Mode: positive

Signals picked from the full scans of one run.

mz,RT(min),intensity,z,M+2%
444.983,1.47,9.6e0,-,-
113.027,1.48,7.1e1,-,-
227.025,1.48,6.7e1,-,-
428.047,1.48,1.2e1,-,-
449.983,1.49,8.4e1,-,-
591.068,1.49,1.1e1,-,-
216.021,1.49,8.1e0,-,-
189.132,1.50,2.9e1,-,-
231.000,1.51,7.7e1,-,-
104.104,1.51,3.7e1,-,-
338.192,1.51,3.1e1,-,-
442.978,1.51,2.7e1,-,-
111.010,1.51,9.3e1,-,-
201.959,1.51,2.8e1,-,-
203.053,1.51,8.1e0,-,-
445.965,1.51,8.1e0,-,-
834.008,1.51,5.1e0,-,-
157.021,1.52,7.9e1,-,-
106.055,1.52,1.4e1,-,-
673.189,1.53,8.9e1,-,-
229.162,1.53,7.2e1,-,-
392.970,1.53,9.7e0,-,-
544.140,1.56,3.7e1,-,-
130.971,1.56,1.5e1,-,-
115.048,1.57,1.4e1,-,-
149.048,1.59,9.9e0,-,-
114.077,1.60,1.5e1,-,-
159.046,1.60,6.1e0,-,-
125.034,1.61,4.1e0,-,-
141.962,1.62,4.3e1,-,-
113.039,1.62,7.1e0,-,-
301.973,1.62,4.1e0,-,-
322.073,1.62,1.6e1,-,-
130.054,1.63,4.5e1,-,-
166.060,1.65,3.1e1,-,-
127.043,1.65,1.4e1,-,-
139.014,1.66,2.9e1,-,-
102.052,1.67,5.8e0,-,-
124.050,1.69,2.4e1,-,-
136.079,1.69,1.6e1,-,-
292.137,1.70,8.1e0,-,-
143.045,1.70,7.1e0,-,-
229.146,1.71,1.8e1,-,-
673.175,1.73,6.1e0,-,-
127.030,1.73,5.8e0,-,-
131.063,1.73,5.2e0,-,-
182.087,1.73,6.7e1,-,-
166.067,1.73,4.3e1,-,-
115.968,1.74,9.1e0,-,-
385.096,1.75,6.4e0,-,-
102.093,1.78,8.1e0,-,-
129.017,1.78,7.3e0,-,-
142.957,1.78,6.1e0,-,-
128.956,1.79,2.4e1,-,-
538.122,1.80,5.4e1,-,-
313.587,1.80,4.7e1,-,-
169.015,1.81,1.7e1,-,-
130.966,1.82,1.6e1,-,-
229.160,1.84,1.1e2,-,-
113.036,1.84,8.9e1,-,-
524.195,1.85,2.4e1,-,-
114.967,1.85,9.1e0,-,-
147.048,1.87,1.0e2,-,-
130.056,1.87,8.2e1,-,-
666.077,1.87,6.8e1,-,-
538.130,1.87,5.9e1,-,-
119.047,1.87,4.6e1,-,-
409.073,1.87,3.6e1,-,-
188.106,1.87,6.1e0,-,-
241.162,1.88,9.7e1,-,-
130.054,1.88,8.8e1,-,-
814.288,1.88,1.8e1,-,-
152.058,1.89,4.8e1,-,-
102.057,1.89,5.1e0,-,-
142.053,1.89,2.3e1,-,-
159.035,1.89,1.9e1,-,-
233.160,1.90,3.3e1,-,-
649.250,1.90,1.0e1,-,-
128.951,1.91,1.6e1,-,-
186.950,1.92,8.1e0,-,-
261.165,1.92,7.6e0,-,-
123.008,1.93,6.1e0,-,-
462.268,1.94,5.1e1,-,-
169.020,1.94,4.5e1,-,-
141.022,1.95,5.6e0,-,-
139.023,1.96,1.1e1,-,-
137.064,1.97,3.8e1,-,-
114.073,1.97,1.4e1,-,-
128.969,1.97,1.2e1,-,-
247.131,1.98,3.0e1,-,-
111.036,1.98,7.1e0,-,-
158.966,1.99,4.6e1,-,-
141.966,1.99,3.9e1,-,-
230.162,1.99,1.1e1,-,-
270.697,2.00,7.1e0,-,-
158.002,2.00,6.1e0,-,-
127.043,2.00,4.1e0,-,-
233.153,2.00,4.9e1,-,-
702.160,2.00,2.0e1,-,-
221.053,2.00,8.1e0,-,-
